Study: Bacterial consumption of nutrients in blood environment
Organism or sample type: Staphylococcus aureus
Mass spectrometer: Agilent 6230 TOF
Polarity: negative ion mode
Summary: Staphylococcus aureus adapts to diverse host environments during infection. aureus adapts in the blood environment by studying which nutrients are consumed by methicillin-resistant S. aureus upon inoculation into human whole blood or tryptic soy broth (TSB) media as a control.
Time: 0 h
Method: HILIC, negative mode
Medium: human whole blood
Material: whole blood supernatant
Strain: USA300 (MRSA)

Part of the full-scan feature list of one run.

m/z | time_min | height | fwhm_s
309.151 | 0.16 | 1.0e4 | 10
385.129 | 0.17 | 1.1e4 | 36
267.111 | 0.21 | 1.4e4 | 8
176.973 | 0.22 | 7.1e3 | 6
283.134 | 0.24 | 8.3e3 | 9
133.937 | 0.27 | 2.3e4 | 12
270.906 | 0.29 | 8.7e3 | 15
288.925 | 0.29 | 6.8e3 | 11
400.941 | 0.32 | 9.7e3 | 9
213.922 | 0.34 | 9.3e3 | 29
288.933 | 0.36 | 8.4e3 | 8
295.123 | 0.36 | 7.9e3 | 14
215.023 | 0.37 | 7.7e3 | 17
196.927 | 0.37 | 7.1e3 | 23
412.146 | 0.41 | 6.3e3 | 14
111.861 | 0.42 | 9.5e3 | 11
283.134 | 0.46 | 7.7e3 | 8
245.984 | 0.47 | 6.5e3 | 5
412.142 | 0.47 | 6.3e3 | 15
174.965 | 0.49 | 8.7e3 | 29
194.936 | 0.51 | 2.1e4 | 13
267.115 | 0.51 | 1.5e4 | 18
183.029 | 0.51 | 1.1e4 | 26
214.927 | 0.51 | 9.5e3 | 15
176.968 | 0.52 | 7.1e3 | 19
224.823 | 0.54 | 8.7e3 | 21
215.027 | 0.54 | 7.6e3 | 23
161.038 | 0.54 | 7.4e3 | 18
204.971 | 0.57 | 1.1e4 | 28
162.961 | 0.57 | 9.8e3 | 8
163.897 | 0.57 | 9.1e3 | 23
174.961 | 0.57 | 8.8e3 | 8
203.960 | 0.59 | 6.3e3 | 21
323.161 | 0.61 | 8.6e3 | 15
402.952 | 0.61 | 6.9e3 | 27
61.434 | 0.61 | 6.8e3 | 17
133.921 | 0.62 | 2.3e4 | 19
355.113 | 0.62 | 1.0e4 | 22
1037.974 | 0.62 | 8.5e3 | 20
213.956 | 0.64 | 7.4e3 | 23
